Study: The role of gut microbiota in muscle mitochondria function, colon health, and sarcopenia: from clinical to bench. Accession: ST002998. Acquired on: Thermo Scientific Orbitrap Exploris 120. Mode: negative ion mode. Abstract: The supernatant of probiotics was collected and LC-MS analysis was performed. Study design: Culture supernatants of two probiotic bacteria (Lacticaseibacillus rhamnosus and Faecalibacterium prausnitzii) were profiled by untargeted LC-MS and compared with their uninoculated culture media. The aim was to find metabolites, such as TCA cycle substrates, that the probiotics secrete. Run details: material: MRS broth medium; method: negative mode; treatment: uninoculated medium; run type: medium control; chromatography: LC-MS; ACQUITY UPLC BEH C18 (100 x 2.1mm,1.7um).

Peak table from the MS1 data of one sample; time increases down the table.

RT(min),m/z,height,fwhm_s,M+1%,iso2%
4.16,360.1,5.8e5,4,-,-
4.16,731.3,5.7e5,3,39,-
4.16,731.8,4.4e5,3,-,-
4.16,789.3,4.2e5,3,-,-
4.16,377.1,4.0e5,5,29,-
4.16,209.0,3.9e5,6,-,-
4.16,553.2,2.9e5,3,-,-
4.16,536.2,2.6e5,4,38,-
4.16,628.3,2.5e5,3,-,-
4.16,331.1,1.9e5,11,-,-
4.16,657.3,1.9e5,4,-,-
4.16,473.1,1.9e5,5,-,-
4.16,280.1,1.9e5,11,-,-
4.16,657.8,1.8e5,3,-,-
4.16,771.4,1.4e5,4,-,-
4.16,711.3,1.2e5,5,-,-
4.16,463.2,1.2e5,7,-,-
4.16,759.3,1.1e5,4,-,-
4.16,341.1,1.1e5,3,-,-
4.16,576.3,1.1e5,4,45,-
4.16,325.1,9.8e4,7,-,-
4.16,957.4,9.2e4,3,-,-
4.16,917.3,8.7e4,5,-,-
4.16,473.7,7.4e4,6,-,-
4.16,461.7,7.3e4,3,-,-
4.16,699.3,6.4e4,4,-,-
4.16,494.2,6.2e4,3,-,-
4.16,877.3,5.8e4,7,-,-
4.16,465.7,4.4e4,6,-,-
4.17,642.3,1.4e6,3,29,8
4.17,550.2,7.0e5,4,21,-
4.17,436.2,6.7e5,6,18,29
4.17,374.2,6.5e5,3,19,-
4.17,349.1,5.7e5,3,-,-
4.17,345.1,5.5e5,4,-,-
4.17,541.2,4.8e5,3,-,-
4.17,406.2,4.5e5,3,-,-
4.17,418.2,2.6e5,5,-,-
4.17,370.2,2.5e5,3,-,-
4.17,585.2,2.4e5,3,37,-
4.17,399.2,2.3e5,3,-,-
4.17,461.2,2.3e5,5,-,-
4.17,799.4,2.2e5,5,-,-
4.17,710.8,1.7e5,3,59,-
4.17,621.3,1.7e5,4,-,-
4.17,404.1,1.4e5,9,-,-
4.17,843.4,1.3e5,6,-,-
4.17,770.9,1.2e5,7,-,-
4.17,634.3,1.1e5,3,-,-
4.17,399.7,9.9e4,3,-,-
4.17,240.1,5.4e4,3,-,-
4.18,262.1,1.4e6,3,-,-
4.18,182.0,7.7e5,3,-,-
4.18,244.0,7.5e5,3,13,-
4.18,419.1,6.6e5,4,-,-
4.18,333.1,6.4e5,5,-,-
4.18,398.2,4.3e5,3,-,-
4.18,794.8,3.2e5,3,36,-
4.18,447.1,2.8e5,5,-,-
4.18,434.1,2.6e5,3,-,-
4.18,488.2,2.4e5,7,-,-
4.18,795.3,2.4e5,4,-,-
4.18,466.2,2.3e5,6,-,-
4.18,661.3,2.3e5,5,41,-
4.18,506.7,1.5e5,3,-,-
4.18,519.2,1.4e5,7,-,-
4.18,788.4,1.3e5,5,-,-
4.18,572.8,1.3e5,3,-,-
4.18,539.8,1.2e5,3,-,-
4.18,652.8,1.2e5,3,-,-
4.18,743.8,1.0e5,5,-,-
4.18,487.2,6.9e4,9,-,-
4.18,610.2,5.4e4,3,-,-
4.18,850.4,4.0e4,7,-,-
4.19,359.1,1.5e6,3,-,-
4.19,497.1,1.5e6,3,15,9
4.19,572.2,1.3e6,6,-,-
4.19,623.8,5.6e5,8,32,-
4.19,405.1,3.9e5,4,-,-
4.19,691.3,3.5e5,3,24,22
4.19,437.6,2.4e5,3,-,-
4.19,505.7,2.2e5,3,-,-
4.19,528.2,1.9e5,3,-,-
4.19,539.2,1.8e5,6,-,-
4.19,916.4,1.8e5,3,-,-
4.19,433.6,1.6e5,4,-,-
4.19,574.3,1.6e5,4,-,-
4.19,659.3,1.5e5,3,-,-
4.19,281.2,1.4e5,9,-,-
4.19,846.4,1.2e5,3,-,-
4.19,414.2,1.1e5,3,-,-
4.19,748.3,1.0e5,3,-,-
4.19,138.0,8.9e4,4,-,-
4.19,279.1,7.8e4,4,-,-
4.19,704.3,7.5e4,5,-,-
4.19,100.0,7.0e4,11,-,-
4.21,373.1,5.2e5,3,-,-
4.21,655.3,4.5e5,3,34,-
4.21,430.2,3.7e5,4,-,-
4.21,624.3,3.3e5,7,-,-
4.21,660.3,3.0e5,3,-,-
4.21,567.8,2.5e5,3,-,-
4.21,460.2,2.5e5,3,-,-
4.21,338.1,2.4e5,3,-,-
4.21,568.3,1.8e5,5,32,-
4.21,512.2,1.4e5,4,-,-
4.21,852.9,1.2e5,3,-,-
4.21,853.4,1.2e5,3,-,-
4.21,455.1,9.9e4,7,-,-
4.21,327.6,8.3e4,3,-,-
4.21,810.9,5.5e4,5,-,-
4.21,268.0,5.2e4,3,-,-
4.21,612.3,4.7e4,5,-,-
4.22,446.6,7.4e5,3,-,-
4.22,305.1,6.6e5,5,-,-
4.22,781.4,3.7e5,3,38,-
4.22,212.1,3.1e5,3,-,-
4.22,700.3,3.1e5,4,32,-
4.22,195.1,2.9e5,11,-,-
4.22,247.0,2.8e5,5,-,-
4.22,496.2,2.5e5,4,-,-
4.22,798.9,2.4e5,4,-,-
4.22,493.2,1.8e5,7,-,-
4.22,614.3,1.7e5,4,-,-
4.22,478.2,1.5e5,5,-,-
4.22,571.2,1.5e5,3,-,-
4.22,859.4,1.3e5,3,-,-
4.22,542.2,1.1e5,11,-,-
4.22,520.2,1.1e5,3,-,-
4.22,491.2,9.4e4,7,-,-
4.22,344.1,9.4e4,4,-,-
4.22,639.8,8.8e4,4,53,-
4.22,343.2,8.0e4,6,-,-
4.22,601.2,5.9e4,5,-,-
4.22,849.4,5.3e4,4,-,-
4.23,308.1,1.0e6,5,-,-
4.23,300.0,6.4e5,3,-,-
4.23,580.2,4.0e5,3,23,-
4.23,549.2,3.6e5,3,-,-
4.23,385.2,3.4e5,3,-,-
4.23,303.1,3.4e5,6,-,-
4.23,535.2,2.8e5,3,-,-
4.23,523.2,2.6e5,5,-,-
4.23,417.2,2.2e5,7,-,-
4.23,654.3,2.2e5,4,-,-
4.23,315.1,1.9e5,5,-,-
4.23,188.1,1.9e5,6,-,-
4.23,544.2,1.8e5,3,-,-
4.23,850.9,1.8e5,3,58,-
4.23,654.8,1.8e5,5,-,-
4.23,527.2,1.3e5,3,-,-
4.23,858.9,1.3e5,3,71,-
4.23,590.2,1.2e5,7,-,-
4.23,856.4,1.1e5,6,57,-
4.23,588.2,1.0e5,7,-,-
4.23,890.4,9.5e4,3,-,-
4.23,467.1,8.9e4,3,-,-
4.23,507.7,8.8e4,3,-,-
4.23,513.7,8.2e4,5,-,-
4.23,534.3,8.0e4,8,-,-
4.23,469.2,7.8e4,9,-,-
4.23,603.7,6.3e4,10,-,-
4.23,479.7,6.0e4,3,-,-
4.23,472.2,5.9e4,4,-,-
4.23,673.3,5.8e4,5,-,-
4.23,773.4,5.3e4,5,-,-
4.23,341.1,4.8e4,5,-,-
4.23,464.2,4.8e4,7,-,-
4.23,891.9,4.7e4,3,-,-
4.23,529.2,4.3e4,4,-,-
4.24,392.7,1.8e6,3,12,-
4.24,301.1,7.0e5,3,-,-
4.24,608.3,6.9e5,6,39,-
4.24,393.2,6.7e5,3,-,-
4.24,786.4,6.3e5,3,34,-
4.24,320.1,4.5e5,6,19,-
4.24,298.1,3.6e5,3,-,-
4.24,159.0,1.7e5,13,-,-
4.24,563.7,1.4e5,3,-,-
4.24,714.3,1.4e5,3,-,-
4.24,258.1,1.4e5,5,-,-
4.24,418.7,1.3e5,4,-,-
4.24,751.8,9.7e4,7,-,-
4.24,611.3,9.5e4,3,-,-
4.24,259.0,8.8e4,3,-,-
4.24,759.8,7.8e4,8,-,-
4.24,833.4,5.6e4,3,-,-
4.24,500.2,4.3e4,4,-,-
4.25,317.1,8.9e5,3,-,-
4.25,230.1,6.9e5,6,19,-
4.25,685.3,5.5e5,3,37,10
4.25,639.3,4.8e5,3,32,10
4.25,457.6,3.9e5,3,-,-
4.25,458.0,3.5e5,3,14,-
4.25,457.2,3.5e5,3,44,15
4.25,778.4,2.9e5,4,43,-
4.25,607.2,2.9e5,3,-,-
4.25,646.3,2.9e5,3,-,-
4.25,516.2,2.8e5,3,-,-
4.25,452.2,2.6e5,8,-,-
4.25,623.3,1.8e5,3,-,-
4.25,558.2,1.6e5,3,-,-
4.25,713.8,1.3e5,3,40,-
4.25,646.8,1.2e5,3,-,-
4.25,718.8,1.0e5,5,-,-
4.25,633.3,1.0e5,5,-,-
4.25,775.8,9.5e4,3,-,-
4.25,803.9,8.7e4,4,-,-
4.25,95.0,8.2e4,11,-,-
4.25,271.1,7.7e4,7,-,-
4.25,519.7,7.2e4,5,-,-
4.25,498.2,5.3e4,5,-,-
4.25,705.3,4.2e4,5,-,-
4.26,246.1,8.4e5,5,-,-
4.26,386.1,7.6e5,3,-,-
4.26,228.1,4.5e5,3,-,-
4.26,626.8,4.2e5,3,-,-
4.26,627.3,3.8e5,3,-,-
4.26,470.2,3.3e5,3,-,-
4.26,259.1,3.2e5,3,-,-
4.26,426.1,3.0e5,4,-,-
4.26,503.7,2.3e5,3,-,-
4.26,329.0,2.3e5,3,-,-
4.26,335.1,2.3e5,5,-,-
4.26,447.1,1.9e5,3,-,-
4.26,1008.4,1.7e5,3,-,-
4.26,760.3,1.5e5,4,48,-
4.26,838.4,1.5e5,4,39,-
4.26,184.1,1.5e5,5,-,-
4.26,803.4,1.4e5,4,-,-
4.26,443.1,1.4e5,3,-,-
4.26,91.0,1.3e5,11,-,-
4.26,696.3,1.3e5,3,-,-
4.26,840.4,1.1e5,3,-,-
4.26,475.7,8.8e4,5,-,-
4.26,997.5,8.2e4,5,-,-
4.26,775.3,7.8e4,5,-,-
4.26,480.2,5.5e4,5,-,-
4.27,129.0,1.4e6,3,-,-
4.27,288.0,1.4e6,3,11,-
4.27,381.1,9.8e5,3,14,-
4.27,474.2,9.7e5,3,-,-
4.27,422.1,6.7e5,6,16,-
4.27,718.3,6.4e5,3,36,-
4.27,302.1,5.5e5,3,-,-
4.27,244.0,5.0e5,4,-,-
4.27,291.1,4.8e5,4,-,-
4.27,182.0,4.6e5,3,-,-
4.27,325.5,3.1e5,3,-,-
4.27,207.0,3.1e5,3,-,-
4.27,453.1,2.3e5,3,-,-
4.27,168.0,2.2e5,3,-,-
4.27,695.8,1.9e5,3,-,-
4.27,401.7,1.8e5,5,-,-
4.27,198.0,1.6e5,3,-,-
4.27,584.2,1.6e5,5,-,-
4.27,551.2,1.5e5,4,-,-
4.27,226.0,1.3e5,3,-,-
4.27,598.3,1.3e5,3,-,-
4.27,407.7,1.2e5,2,-,-
4.27,455.7,1.2e5,3,-,-
4.27,395.7,1.1e5,3,-,-
4.27,536.7,1.0e5,3,-,-
4.27,510.2,9.1e4,4,-,-
4.27,628.8,8.1e4,5,-,-
4.27,708.3,5.8e4,5,-,-
4.27,694.3,4.4e4,5,-,-
4.27,636.3,4.0e4,8,-,-
4.28,575.2,9.1e5,3,24,-
4.28,218.0,5.0e5,3,-,-
4.28,338.1,4.1e5,4,-,-
4.28,524.2,3.8e5,3,28,-
4.28,865.4,3.8e5,4,52,-
4.28,582.2,3.3e5,3,-,-
4.28,652.1,3.2e5,3,21,-
4.28,663.2,3.0e5,3,26,-
4.28,239.0,2.9e5,7,-,-
4.28,400.2,2.5e5,3,-,-
4.28,219.1,2.3e5,4,-,-
4.28,483.1,2.3e5,3,-,-
4.28,328.1,1.9e5,5,-,-
4.28,441.7,1.8e5,4,-,-
4.28,677.3,1.6e5,3,-,-
4.28,442.2,1.3e5,3,-,-
4.28,522.2,1.3e5,7,-,-
4.28,269.1,1.2e5,7,-,-
4.28,543.2,1.1e5,5,-,-
4.28,620.3,1.1e5,4,-,-
4.28,620.8,1.1e5,3,-,-
4.28,853.4,1.0e5,4,-,-
4.28,587.2,1.0e5,3,-,-
4.28,458.7,9.2e4,3,-,-
4.28,402.2,9.0e4,7,-,-
4.28,737.8,9.0e4,6,-,-
4.28,707.9,8.5e4,4,-,-
4.28,910.4,8.1e4,3,66,-
4.28,563.1,7.5e4,4,-,-
4.28,737.3,7.4e4,7,-,-
4.28,790.3,7.1e4,3,-,-
4.28,738.3,7.1e4,3,-,-
4.28,284.3,6.4e4,8,-,-
4.28,135.0,5.3e4,5,-,-
4.30,306.1,1.6e6,3,12,-
4.30,599.2,8.6e5,5,27,-
4.30,232.1,7.8e5,7,-,-
4.30,175.0,6.4e5,5,-,-
4.30,345.1,6.4e5,5,-,-
4.30,599.8,6.0e5,3,-,-
4.30,199.0,4.7e5,3,-,-
4.30,370.2,4.3e5,3,13,-
4.30,257.1,3.4e5,3,-,-
4.30,616.3,3.0e5,4,20,-
4.30,376.1,2.8e5,3,-,-
4.30,433.1,2.6e5,4,-,-
4.30,741.4,2.6e5,3,45,-
4.30,608.8,2.5e5,4,25,-
4.30,574.2,1.9e5,3,-,-
4.30,682.8,1.9e5,3,-,-
4.30,157.0,1.8e5,3,-,-
4.30,432.2,1.7e5,3,-,-
4.30,214.1,1.7e5,5,-,-
4.30,372.1,1.7e5,5,-,-
4.30,388.1,9.4e4,5,-,-
4.30,256.2,8.5e4,7,-,-
4.30,675.2,7.7e4,6,-,-
4.30,647.8,6.9e4,12,-,-
4.30,716.4,6.8e4,3,-,-
4.30,615.3,5.7e4,12,-,-
4.30,521.2,5.1e4,6,-,-
4.30,432.7,4.3e4,3,-,-
4.31,517.2,8.9e5,3,24,-
4.31,293.1,5.8e5,3,-,-
4.31,446.1,5.3e5,4,-,-
4.31,354.1,5.2e5,3,-,-
4.31,606.2,3.2e5,3,-,-
4.31,637.3,3.0e5,3,-,-
4.31,289.1,2.5e5,4,-,-
4.31,720.3,2.4e5,3,-,-
4.31,477.6,2.4e5,3,-,-
4.31,936.4,2.3e5,3,52,-
4.31,703.3,2.3e5,3,-,-
4.31,682.3,2.3e5,3,-,-
4.31,624.2,2.2e5,3,-,-
4.31,512.7,2.1e5,3,-,-
4.31,212.1,2.0e5,3,-,-
4.31,566.8,1.8e5,3,-,-
4.31,235.0,1.8e5,3,-,-
4.31,880.4,1.8e5,3,-,-
4.31,359.7,1.6e5,3,-,-
4.31,647.3,1.5e5,3,42,-
4.31,648.8,1.2e5,5,-,-
4.31,211.0,1.2e5,3,-,-
4.31,770.3,1.1e5,3,-,-
4.31,467.7,1.0e5,3,-,-
4.31,649.3,8.8e4,5,-,-
4.31,668.3,8.5e4,3,-,-
4.31,509.2,8.3e4,4,-,-
4.31,767.8,8.1e4,4,-,-
4.31,594.2,7.9e4,10,-,-
4.31,765.4,7.6e4,3,-,-
4.31,403.2,7.6e4,12,-,-
4.31,726.3,7.5e4,5,-,-
4.31,358.1,7.3e4,3,-,-
4.31,530.2,5.9e4,6,-,-
4.31,245.1,5.9e4,5,-,-
4.31,468.2,5.5e4,5,-,-
4.31,680.3,3.9e4,6,-,-
4.31,965.5,3.9e4,3,-,-
4.32,187.0,5.1e5,2,-,-
4.32,749.4,3.8e5,3,-,-
4.32,527.1,2.9e5,3,-,-
4.32,346.1,2.8e5,3,-,-
4.32,804.4,2.5e5,3,36,-
4.32,204.0,2.3e5,2,-,-
4.32,851.4,1.9e5,3,45,-
4.32,513.2,1.4e5,3,47,-
4.32,438.1,1.3e5,3,-,-
4.32,249.0,1.3e5,5,-,-
4.32,727.3,7.0e4,5,-,-
4.32,710.4,6.7e4,3,-,-
4.32,793.9,5.8e4,3,-,-
4.32,689.3,5.4e4,3,-,-
4.33,248.0,3.3e5,3,-,-
4.33,457.5,3.2e5,3,-,-
4.33,614.2,2.3e5,3,-,-
4.33,841.9,2.3e5,3,-,-
4.34,430.2,1.6e6,3,-,-
4.34,189.0,1.5e6,3,-,-
4.34,779.9,1.4e6,4,-,-
4.34,780.4,1.3e6,3,-,-
4.34,261.1,6.2e5,3,-,-
4.34,792.3,3.4e5,3,-,-
4.35,217.0,1.8e6,3,-,-
4.35,201.0,1.4e6,5,-,-
4.35,255.1,9.8e5,10,-,-
4.35,629.1,9.4e5,3,-,-
4.35,78.9,8.1e5,2,-,-
4.35,216.0,5.7e5,3,-,-
4.35,734.3,3.6e5,5,-,-
4.35,622.2,3.2e5,2,-,-
